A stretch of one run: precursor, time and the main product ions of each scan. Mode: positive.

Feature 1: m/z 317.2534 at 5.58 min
```
(149.0581;999)
(177.0886;837)
(105.0324;600)
(150.0631;348)
(297.2988;225)
(279.1930;190)
(178.0901;186)
(106.0343;130)
(109.1007;115)
(110.1015;115)
(112.1155;115)
(149.0910;111)
(296.3057;103)
(299.1633;103)
(221.1971;99)
(226.1059;99)
(253.2612;99)
(123.0469;95)
```

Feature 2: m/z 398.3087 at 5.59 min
```
(339.2451;999)
(245.0745;954)
(363.2542;932)
(292.1586;599)
(199.0708;577)
(201.1633;577)
(255.0773;577)
(199.1438;555)
(268.0992;555)
(119.0831;533)
(268.1448;533)
(210.1178;510)
(229.1593;510)
(242.1226;510)
(243.1880;488)
(164.0757;444)
(253.0649;444)
(290.1503;444)
```

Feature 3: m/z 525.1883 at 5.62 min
```
(365.1394;999)
(489.3608;284)
(522.3472;284)
(365.2198;261)
(523.3462;261)
(119.0876;246)
(285.0092;215)
(128.0681;207)
(473.3272;207)
(491.2833;207)
(177.1250;192)
(253.1344;192)
(265.2135;192)
(346.6804;192)
(147.1171;184)
(149.0620;184)
(288.1055;184)
(334.1358;184)
```

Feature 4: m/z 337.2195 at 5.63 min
```
(335.2134;999)
(294.0515;820)
(249.0583;692)
(332.1871;666)
(239.0946;640)
(106.0753;615)
(211.1021;615)
(250.1105;615)
(257.9977;615)
(297.0696;615)
(93.0661;589)
(143.1006;589)
(165.0911;589)
(301.2217;589)
(307.7455;538)
(149.1008;512)
(315.1239;512)
(318.1274;512)
```

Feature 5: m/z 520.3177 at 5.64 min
```
(184.0710;999)
(104.1051;871)
(163.0726;696)
(124.9989;654)
(502.3349;380)
(503.3376;368)
(105.0301;351)
(337.2740;216)
(468.2996;193)
(294.1230;187)
(221.1134;181)
(314.1962;169)
(361.2372;169)
(95.0838;158)
(141.0908;158)
(164.0799;158)
(268.1353;158)
(115.0586;152)
```

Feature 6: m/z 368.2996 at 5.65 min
```
(366.1364;999)
(307.2593;354)
(365.1417;154)
(308.2642;137)
(181.0760;90)
(120.0528;87)
(109.1129;84)
(209.0588;84)
(93.0642;80)
(293.2099;80)
(308.2898;80)
(267.1676;77)
(299.2597;77)
(326.1415;77)
(183.1714;73)
(234.0033;73)
(255.1283;73)
(263.0710;73)
```

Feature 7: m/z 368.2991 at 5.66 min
```
(366.1368;999)
(307.2649;179)
(365.1341;115)
(268.2751;93)
(195.1270;67)
(235.0992;67)
(95.0811;61)
(141.0340;61)
(280.0097;61)
(317.2906;61)
(331.7194;61)
(332.2229;61)
(350.1981;61)
(361.1160;61)
(365.1775;61)
(88.0789;59)
(98.9761;59)
(269.2627;59)
```

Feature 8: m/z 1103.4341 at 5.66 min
```
(1100.5510;999)
(190.9285;811)
(1099.4635;811)
(473.1909;780)
(1100.4628;780)
(263.2385;749)
(489.3455;749)
(975.9738;749)
(131.0687;718)
(211.1480;718)
(303.1585;687)
(577.2198;687)
(641.2977;687)
(741.2558;687)
(908.0266;687)
(1001.4544;687)
(217.1060;656)
(428.3596;656)
```

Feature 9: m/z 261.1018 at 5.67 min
```
(205.1874;999)
(178.0468;892)
(125.0997;856)
(133.1022;856)
(243.2314;821)
(179.1095;750)
(225.1829;750)
(243.0144;750)
(243.1198;750)
(113.0541;714)
(227.1653;714)
(229.0540;714)
(127.0373;678)
(143.1384;678)
(259.0938;464)
```

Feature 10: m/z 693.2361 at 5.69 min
```
(365.1333;999)
(351.1164;758)
(352.1234;198)
(366.1370;158)
(353.1181;127)
(240.0360;96)
(691.4233;96)
(434.2518;90)
(381.1147;87)
(213.1200;84)
(500.2379;80)
(677.4048;77)
(119.0832;74)
(268.1515;74)
(314.1503;74)
(333.2965;74)
(107.0789;71)
(153.0840;71)
```

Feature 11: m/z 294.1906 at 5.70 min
```
(237.1832;999)
(275.1937;901)
(292.1862;828)
(208.0942;658)
(259.2158;658)
(235.0569;633)
(224.1402;585)
(129.0690;560)
(181.1189;560)
(265.2209;536)
(93.0681;511)
(101.0560;511)
(127.1092;511)
(136.0824;511)
(219.1794;511)
(272.0891;511)
(112.0398;487)
(117.9599;487)
```

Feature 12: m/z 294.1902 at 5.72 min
```
(112.0355;999)
(277.2092;844)
(133.0978;600)
(274.1557;600)
(151.1054;533)
(209.1365;533)
(276.1311;533)
(279.0594;533)
(149.1275;511)
(251.1207;511)
(137.0967;488)
(200.1525;488)
(203.1139;488)
(176.1473;466)
(235.1971;466)
(278.2182;466)
(292.2284;466)
(237.1425;444)
```

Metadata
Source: Homo sapiens
MS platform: maXis
Material: skin swab
Dataset: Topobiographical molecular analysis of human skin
